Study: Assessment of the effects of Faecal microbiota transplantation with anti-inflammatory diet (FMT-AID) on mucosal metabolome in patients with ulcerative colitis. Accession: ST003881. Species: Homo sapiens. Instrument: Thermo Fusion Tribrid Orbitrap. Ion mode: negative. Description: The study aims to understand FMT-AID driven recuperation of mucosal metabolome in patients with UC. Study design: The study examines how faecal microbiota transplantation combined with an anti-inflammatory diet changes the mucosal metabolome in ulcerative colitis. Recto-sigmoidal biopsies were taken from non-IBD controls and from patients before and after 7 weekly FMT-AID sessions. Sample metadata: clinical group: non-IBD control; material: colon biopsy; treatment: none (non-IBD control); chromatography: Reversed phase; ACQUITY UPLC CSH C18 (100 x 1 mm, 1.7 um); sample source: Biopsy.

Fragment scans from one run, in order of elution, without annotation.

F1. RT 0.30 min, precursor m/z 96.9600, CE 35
m/z Int.
78.958 98
79.957 34
96.959 100

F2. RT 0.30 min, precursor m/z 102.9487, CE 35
m/z Int.
67.055 33
75.008 100
89.111 28

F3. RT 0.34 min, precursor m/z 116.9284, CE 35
m/z Int.
73.029 4
99.925 91
116.928 100

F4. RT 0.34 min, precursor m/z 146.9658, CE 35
m/z Int.
61.988 100
102.948 16
146.965 6

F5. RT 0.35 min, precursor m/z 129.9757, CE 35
m/z Int.
57.670 7
61.988 100
87.814 7
88.040 26
90.538 6

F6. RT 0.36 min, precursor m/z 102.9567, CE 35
m/z Int.
63.082 48
68.956 57
75.008 100
94.939 50

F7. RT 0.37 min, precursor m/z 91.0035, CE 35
m/z Int.
54.514 100
55.561 96
56.421 96
60.209 98
68.961 96
81.328 100

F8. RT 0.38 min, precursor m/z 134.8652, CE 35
m/z Int.
69.040 1
89.024 4
92.025 8
132.838 1
134.865 100

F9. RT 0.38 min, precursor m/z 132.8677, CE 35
m/z Int.
78.958 2
96.969 5
100.933 3
115.920 5
132.867 100

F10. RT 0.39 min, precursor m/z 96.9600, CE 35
m/z Int.
78.958 100
79.957 38
96.959 96

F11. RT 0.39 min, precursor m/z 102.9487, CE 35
m/z Int.
58.586 66
75.008 100
76.862 73
90.346 63
94.617 68
100.764 61

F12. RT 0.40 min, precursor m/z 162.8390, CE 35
m/z Int.
82.897 2
87.010 2
119.049 2
145.890 4
162.838 100

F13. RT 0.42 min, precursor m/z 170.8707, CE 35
m/z Int.
102.956 7
125.872 5
126.880 100

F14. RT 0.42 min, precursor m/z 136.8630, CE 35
m/z Int.
92.919 8
93.034 35
136.862 100

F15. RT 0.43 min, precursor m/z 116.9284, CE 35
m/z Int.
73.029 5
99.925 87
116.928 100

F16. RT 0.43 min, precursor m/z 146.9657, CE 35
m/z Int.
61.988 100
102.948 10
146.965 7

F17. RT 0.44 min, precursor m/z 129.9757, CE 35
m/z Int.
56.068 6
61.988 100
88.040 24
88.042 4

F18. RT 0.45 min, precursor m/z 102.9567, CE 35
m/z Int.
52.975 46
74.993 49
75.008 100
101.031 49

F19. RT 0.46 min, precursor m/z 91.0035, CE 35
m/z Int.
57.855 90
60.610 77
61.749 100
64.303 81
69.281 73
71.287 84

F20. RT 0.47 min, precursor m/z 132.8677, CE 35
m/z Int.
53.003 7
76.991 14
96.969 10
99.925 15
100.933 57
104.985 27
115.920 96
132.867 100

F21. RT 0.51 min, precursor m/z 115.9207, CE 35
m/z Int.
98.024 6
99.925 89
115.920 100

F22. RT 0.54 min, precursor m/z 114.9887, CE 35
m/z Int.
55.989 32
60.006 28
97.931 100
110.950 33

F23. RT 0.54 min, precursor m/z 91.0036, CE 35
m/z Int.
53.194 84
54.113 97
73.219 100
88.138 96

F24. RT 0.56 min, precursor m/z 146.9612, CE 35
m/z Int.
54.429 20
63.811 21
90.971 36
92.400 20
93.795 26
99.557 21
118.966 100
122.369 23

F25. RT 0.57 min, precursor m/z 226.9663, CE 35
m/z Int.
102.988 45
130.983 100
158.978 60

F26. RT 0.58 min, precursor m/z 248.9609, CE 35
m/z Int.
112.985 100

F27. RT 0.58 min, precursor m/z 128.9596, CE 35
m/z Int.
61.828 47
70.337 52
83.276 50
92.069 49
98.332 68
123.956 66
128.959 100

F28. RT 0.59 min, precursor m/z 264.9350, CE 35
m/z Int.
112.985 100

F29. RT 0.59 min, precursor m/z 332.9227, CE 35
m/z Int.
112.985 100

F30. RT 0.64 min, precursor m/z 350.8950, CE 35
m/z Int.
104.035 6
112.985 100
114.989 4
131.045 12
180.972 4
199.033 5

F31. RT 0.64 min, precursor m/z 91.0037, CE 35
m/z Int.
51.186 82
64.815 100
78.466 93
79.027 96

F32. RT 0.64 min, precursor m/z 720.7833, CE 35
m/z Int.
112.985 100
124.007 5
180.972 13
248.959 33
264.933 6
316.946 18
332.920 11
400.907 5

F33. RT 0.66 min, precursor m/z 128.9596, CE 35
m/z Int.
61.535 88
71.991 87
95.441 93
106.342 94
119.711 100

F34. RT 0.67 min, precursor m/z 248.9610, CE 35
m/z Int.
79.957 9
124.007 100

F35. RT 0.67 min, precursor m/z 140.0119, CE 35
m/z Int.
78.958 100

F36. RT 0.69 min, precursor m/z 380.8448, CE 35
m/z Int.
124.007 100

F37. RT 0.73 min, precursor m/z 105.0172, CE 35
m/z Int.
52.900 21
54.927 21
57.055 23
78.915 21
89.886 20
91.035 20
103.134 24
105.016 100

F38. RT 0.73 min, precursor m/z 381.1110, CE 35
m/z Int.
79.957 6
124.007 100
125.024 5
131.013 11
149.023 7
169.030 6
175.020 6
187.041 8
205.051 12
231.048 42
249.058 48
301.051 5
319.061 13
345.058 21
363.068 8

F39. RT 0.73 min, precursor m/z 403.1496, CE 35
m/z Int.
102.055 20
128.035 24
146.045 100

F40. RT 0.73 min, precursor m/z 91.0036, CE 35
m/z Int.
50.946 100
55.685 86
59.541 75
61.337 83

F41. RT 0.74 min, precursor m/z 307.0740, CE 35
m/z Int.
115.020 11
124.007 33
131.013 34
175.020 100
175.040 7
219.026 5
245.023 10
263.033 11
289.030 62

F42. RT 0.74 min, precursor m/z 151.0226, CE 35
m/z Int.
105.017 100

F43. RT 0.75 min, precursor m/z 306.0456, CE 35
m/z Int.
114.024 5
115.020 14
130.017 24
131.013 26
174.023 92
175.020 67
175.041 9
218.030 6
244.026 14
262.037 13
288.033 100
288.053 7
306.044 19

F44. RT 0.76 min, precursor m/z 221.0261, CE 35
m/z Int.
175.020 100

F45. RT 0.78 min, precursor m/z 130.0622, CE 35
m/z Int.
88.040 100

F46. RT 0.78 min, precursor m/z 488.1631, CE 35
m/z Int.
102.056 14
128.035 20
146.045 100

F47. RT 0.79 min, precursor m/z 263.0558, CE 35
m/z Int.
131.013 100
201.037 5
217.034 5
219.026 21
245.023 9
263.055 5

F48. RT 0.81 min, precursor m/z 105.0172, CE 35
m/z Int.
52.795 12
59.359 11
72.865 11
75.008 46
84.219 11
85.284 11
97.496 13
103.078 13
105.019 100

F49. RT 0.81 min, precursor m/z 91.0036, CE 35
m/z Int.
59.213 82
61.686 88
61.840 100
68.207 91
70.251 96

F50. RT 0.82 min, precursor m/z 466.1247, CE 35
m/z Int.
124.007 100

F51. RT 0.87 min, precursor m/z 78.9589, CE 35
m/z Int.
62.964 1
78.958 100

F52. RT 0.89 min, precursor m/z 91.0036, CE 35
m/z Int.
56.882 100
58.075 85
60.169 83
66.524 97
66.789 92
78.242 92
79.966 94
80.581 97
82.384 83

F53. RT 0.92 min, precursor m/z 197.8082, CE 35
m/z Int.
160.842 40
162.838 100
197.807 53

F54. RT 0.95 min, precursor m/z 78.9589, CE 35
m/z Int.
62.964 1
78.958 100

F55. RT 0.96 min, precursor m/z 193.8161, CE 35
m/z Int.
158.846 100
193.814 38

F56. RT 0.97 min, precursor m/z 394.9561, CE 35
m/z Int.
78.958 15
96.969 100
199.000 90
296.977 5

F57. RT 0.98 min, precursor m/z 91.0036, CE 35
m/z Int.
50.443 78
50.867 100
54.177 76
68.702 81
81.635 99
82.316 80
83.650 90

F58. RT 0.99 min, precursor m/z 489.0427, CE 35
m/z Int.
78.958 30
96.969 100
138.979 9
194.945 7
199.000 8
229.011 29
259.022 99
289.032 27

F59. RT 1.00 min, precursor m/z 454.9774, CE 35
m/z Int.
78.958 10
96.969 26
259.021 100
356.998 6

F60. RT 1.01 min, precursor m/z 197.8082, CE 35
m/z Int.
160.841 37
162.838 100
197.807 50

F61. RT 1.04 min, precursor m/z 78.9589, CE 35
m/z Int.
62.963 1
78.958 100

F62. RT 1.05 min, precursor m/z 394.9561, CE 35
m/z Int.
78.958 15
96.969 100
199.000 93
203.036 11
296.977 5

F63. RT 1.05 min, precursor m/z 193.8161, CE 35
m/z Int.
158.846 100
193.815 33
